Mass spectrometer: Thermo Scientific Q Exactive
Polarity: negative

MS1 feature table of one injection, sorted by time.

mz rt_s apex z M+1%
245.103 381 7.0e4 - -
93.035 381 6.9e4 - -
286.974 381 6.8e4 - -
217.108 381 6.1e4 - -
145.005 381 5.6e4 - -
141.894 381 5.3e4 - -
124.899 381 5.2e4 - -
164.984 381 4.9e4 - -
183.005 381 3.7e4 - -
159.030 381 3.7e4 - -
291.145 381 5.6e4 - -
136.040 381 5.6e4 - -
314.946 382 1.1e5 - -
220.996 382 7.3e4 - -
203.092 382 7.2e4 - -
114.020 382 6.1e4 - -
243.124 382 6.1e4 - -
115.940 382 4.9e4 - -
164.035 382 4.6e4 - -
335.171 382 3.4e4 - -
234.976 383 1.8e5 - -
143.046 383 1.3e5 - -
215.092 383 1.3e5 - -
130.051 383 6.7e4 - -
256.995 383 5.0e4 - -
159.011 383 3.7e4 - -
303.233 383 3.6e4 - -
275.114 383 3.3e4 - -
173.118 383 3.2e4 - -
236.971 383 8.1e4 - -
249.047 383 6.1e4 - -
148.970 383 3.5e4 - -
83.050 383 3.4e4 - -
155.108 383 3.2e4 - -
122.033 384 1.9e5 - -
99.926 384 1.6e5 - -
92.975 384 1.4e5 - -
125.945 384 1.2e5 - -
231.087 384 8.3e4 - -
102.020 384 6.7e4 - -
213.015 384 6.1e4 - -
183.066 384 6.1e4 - -
141.000 384 5.6e4 - -
191.092 384 5.0e4 - -
182.920 384 4.5e4 - -
141.092 384 3.6e4 - -
229.108 384 3.6e4 - -
101.072 384 3.3e4 - -
123.946 384 1.5e5 - -
177.077 384 1.3e5 - -
161.082 384 8.2e4 - -
167.044 384 5.9e4 - -
159.066 385 2.7e5 1 12
177.040 385 4.7e4 - -
146.054 385 3.4e4 - -
143.915 385 1.4e5 - -
201.077 385 1.0e5 - -
182.922 385 7.8e4 - -
127.077 385 5.1e4 - -
105.019 385 4.5e4 - -
194.963 385 4.0e4 - -
184.919 385 3.8e4 - -
110.036 385 3.7e4 - -
125.854 386 1.2e5 - -
116.035 386 1.1e5 - -
72.993 386 9.2e4 - -
90.028 386 4.8e4 - -
125.036 386 4.0e4 - -
271.228 386 3.6e4 - -
218.006 387 2.2e5 - -
186.038 387 3.5e5 - -
180.923 387 2.4e5 - -
174.992 387 2.3e5 - -
136.024 387 2.0e5 - -
137.025 387 1.2e5 - -
277.129 387 9.9e4 - -
141.895 387 7.9e4 - -
232.975 387 5.4e4 - -
104.069 387 4.7e4 - -
289.129 387 4.5e4 - -
272.086 387 4.1e4 - -
140.962 388 1.2e5 - -
268.041 388 4.9e4 - -
147.912 388 3.4e4 - -
189.013 388 2.9e5 - -
157.872 388 2.6e5 - -
175.061 388 1.5e5 - -
157.871 388 1.2e5 - -
159.869 388 8.0e4 - -
290.023 388 5.8e4 - -
94.972 388 4.4e4 - -
143.892 388 3.6e4 - -
139.897 389 2.1e5 - -
136.862 389 1.2e5 - -
92.034 389 4.0e4 - -
225.796 390 2.3e5 - -
250.031 390 9.1e4 - -
227.794 390 6.6e4 - -
135.021 390 6.0e4 - -
243.010 390 5.3e4 - -
176.817 390 4.4e4 - -
171.848 390 4.1e4 - -
332.034 390 3.8e4 - -
129.039 390 3.6e4 - -
218.828 390 3.3e4 - -
246.005 390 3.2e4 - -
224.803 390 2.4e5 - -
226.801 390 1.2e5 - -
169.850 390 1.1e5 - -
152.986 390 8.5e4 - -
228.049 390 5.8e4 - -
124.007 391 9.6e4 - -
201.113 391 8.3e4 - -
178.815 391 5.3e4 - -
231.060 391 5.2e4 - -
216.830 391 1.2e5 - -
158.082 391 3.3e4 - -
168.028 392 1.6e5 - -
181.014 392 5.7e4 - -
183.898 392 4.5e4 - -
102.056 393 3.1e5 - -
245.845 393 2.0e5 - -
128.939 393 7.3e4 - -
249.840 393 6.3e4 - -
144.030 393 4.3e4 - -
288.120 393 4.0e4 - -
179.919 393 3.3e4 - -
130.938 393 3.2e4 - -
215.838 393 3.0e5 - -
247.843 393 2.0e5 - -
236.879 393 2.0e5 - -
238.877 393 1.8e5 - -
217.836 393 1.5e5 - -
202.072 393 6.7e4 - -
137.905 393 5.9e4 - -
203.869 393 3.6e4 - -
228.799 393 3.3e4 - -
182.922 393 3.2e4 - -
227.937 394 5.9e4 - -
104.070 394 4.1e4 - -
240.876 394 4.0e4 - -
179.035 394 3.4e4 - -
214.833 394 3.7e5 - -
167.851 394 8.3e4 - -
154.942 394 4.4e4 - -
144.028 394 3.6e4 - -
166.996 394 3.3e4 - -
105.039 395 1.0e5 - -
132.966 395 8.2e4 - -
83.001 395 4.1e4 - -
104.002 395 3.5e4 - -
123.858 396 1.3e5 - -
125.855 396 1.0e5 - -
83.001 396 5.6e4 - -
100.040 396 3.8e4 - -
303.145 396 3.3e4 - -
140.035 396 1.2e5 - -
184.025 396 6.4e4 - -
263.114 396 4.2e4 - -
96.046 397 7.0e4 - -
304.061 397 5.8e4 - -
308.080 397 5.6e4 - -
187.109 397 4.0e4 - -
306.250 397 3.8e4 - -
187.097 397 1.9e5 - -
410.061 397 4.6e4 - -
166.023 397 3.4e4 - -
321.087 398 9.7e4 - -
88.988 398 6.5e4 - -
432.043 398 4.0e4 - -
350.040 399 8.0e4 - -
272.089 399 7.9e4 - -
125.097 399 4.2e4 - -
173.082 400 9.1e4 - -
205.072 401 1.3e5 1 13
187.108 401 4.1e4 - -
219.087 401 7.2e4 - -
86.025 403 8.2e4 - -
71.014 403 3.0e5 - -
348.087 403 8.4e4 - -
254.034 403 3.4e4 - -
118.014 404 3.5e4 - -
84.022 404 3.4e4 - -
138.860 404 1.0e5 - -
144.975 406 3.2e4 - -
398.120 406 9.2e4 - -
237.084 407 6.9e4 - -
143.035 407 4.8e4 - -
171.006 407 3.3e4 - -
196.073 407 3.3e4 - -
189.077 408 5.3e4 - -
182.922 408 3.3e4 - -
105.017 409 3.2e5 - -
256.091 409 1.2e5 - -
123.858 409 7.8e4 - -
140.963 410 3.8e5 - -
182.922 410 3.2e4 - -
148.991 410 3.2e4 - -
187.061 411 9.2e4 - -
175.092 411 5.9e4 - -
